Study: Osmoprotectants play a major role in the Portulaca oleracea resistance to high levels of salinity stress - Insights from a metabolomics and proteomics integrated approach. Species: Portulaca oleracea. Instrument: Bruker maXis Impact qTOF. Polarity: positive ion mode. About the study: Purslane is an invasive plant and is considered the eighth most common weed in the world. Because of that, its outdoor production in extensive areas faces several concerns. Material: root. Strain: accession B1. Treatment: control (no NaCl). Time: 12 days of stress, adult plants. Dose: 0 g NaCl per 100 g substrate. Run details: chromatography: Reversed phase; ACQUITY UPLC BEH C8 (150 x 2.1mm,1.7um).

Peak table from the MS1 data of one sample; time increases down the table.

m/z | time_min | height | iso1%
220.0 | 0.18 | 1.3e3 | -
177.0 | 0.23 | 1.9e3 | -
218.0 | 0.24 | 1.9e3 | -
220.0 | 0.25 | 1.5e3 | -
160.0 | 0.35 | 1.7e3 | -
105.0 | 0.35 | 1.3e3 | -
225.1 | 0.47 | 1.4e3 | -
103.1 | 0.48 | 2.0e3 | -
119.1 | 0.53 | 1.4e3 | -
220.0 | 0.53 | 1.4e3 | -
160.0 | 0.61 | 1.4e3 | -
177.0 | 0.63 | 1.5e3 | -
102.1 | 0.64 | 1.1e3 | -
149.0 | 0.68 | 2.1e3 | -
218.0 | 0.70 | 1.8e3 | -
186.0 | 0.70 | 1.6e3 | -
119.1 | 0.71 | 1.4e3 | -
83.0 | 0.73 | 2.3e3 | -
401.9 | 0.75 | 2.2e3 | -
101.0 | 0.75 | 2.0e3 | -
118.0 | 0.75 | 1.6e3 | -
202.0 | 0.75 | 2.2e3 | -
443.0 | 0.75 | 2.1e3 | -
287.0 | 0.75 | 2.0e3 | -
274.0 | 0.75 | 1.9e3 | -
169.1 | 0.75 | 1.9e3 | -
83.5 | 0.75 | 1.8e3 | -
143.0 | 0.75 | 1.7e3 | -
96.0 | 0.75 | 1.6e3 | -
526.9 | 0.75 | 1.6e3 | -
119.6 | 0.75 | 1.4e3 | -
119.1 | 0.75 | 1.3e3 | -
671.8 | 0.75 | 1.2e3 | -
299.0 | 0.76 | 2.4e3 | -
173.1 | 0.76 | 2.4e3 | -
221.0 | 0.76 | 2.3e3 | -
441.0 | 0.76 | 2.3e3 | -
75.5 | 0.76 | 2.1e3 | -
175.1 | 0.76 | 2.0e3 | -
273.0 | 0.76 | 2.0e3 | -
159.1 | 0.76 | 1.9e3 | -
249.9 | 0.76 | 1.7e3 | -
428.9 | 0.76 | 1.7e3 | -
90.5 | 0.76 | 1.5e3 | -
410.9 | 0.76 | 1.4e3 | -
244.0 | 0.76 | 2.4e3 | -
231.9 | 0.76 | 2.2e3 | -
123.0 | 0.76 | 2.1e3 | -
95.0 | 0.76 | 2.1e3 | -
105.0 | 0.76 | 1.9e3 | -
102.6 | 0.76 | 1.9e3 | -
85.0 | 0.76 | 1.6e3 | -
291.0 | 0.76 | 1.5e3 | -
413.9 | 0.76 | 1.4e3 | -
303.1 | 0.76 | 1.4e3 | -
96.5 | 0.77 | 1.8e3 | -
161.0 | 0.77 | 1.7e3 | -
133.0 | 0.77 | 1.5e3 | -
218.0 | 0.81 | 1.9e3 | -
678.7 | 0.84 | 2.1e3 | -
410.8 | 0.84 | 2.0e3 | -
762.7 | 0.84 | 1.8e3 | -
190.9 | 0.85 | 2.4e3 | -
494.8 | 0.85 | 2.2e3 | -
512.8 | 0.85 | 2.1e3 | -
428.8 | 0.85 | 1.3e3 | -
694.7 | 0.85 | 2.1e3 | -
460.8 | 0.85 | 1.9e3 | -
219.0 | 0.89 | 2.2e3 | -
175.1 | 0.89 | 2.1e3 | -
147.0 | 0.90 | 2.0e3 | -
203.0 | 0.90 | 1.7e3 | -
197.0 | 0.90 | 1.6e3 | -
119.1 | 0.91 | 1.1e3 | -
221.0 | 0.91 | 1.6e3 | -
304.1 | 0.92 | 1.6e3 | -
109.0 | 0.93 | 1.4e3 | -
343.1 | 0.93 | 2.3e3 | -
117.0 | 0.96 | 2.2e3 | -
119.1 | 0.96 | 1.2e3 | -
445.8 | 0.97 | 1.8e3 | -
641.8 | 0.97 | 1.6e3 | -
102.1 | 1.00 | 2.2e3 | -
179.1 | 1.00 | 1.2e3 | -
103.1 | 1.00 | 1.9e3 | -
133.0 | 1.00 | 1.5e3 | -
429.9 | 1.00 | 1.2e3 | -
203.0 | 1.01 | 1.6e3 | -
292.0 | 1.01 | 1.6e3 | -
109.0 | 1.02 | 2.0e3 | -
251.9 | 1.02 | 1.7e3 | -
294.0 | 1.02 | 1.5e3 | -
324.0 | 1.02 | 2.3e3 | -
212.1 | 1.02 | 2.1e3 | -
193.0 | 1.03 | 2.0e3 | -
203.1 | 1.03 | 1.8e3 | -
247.1 | 1.03 | 1.5e3 | -
262.0 | 1.07 | 1.9e3 | -
264.0 | 1.07 | 1.8e3 | -
149.0 | 1.08 | 1.9e3 | -
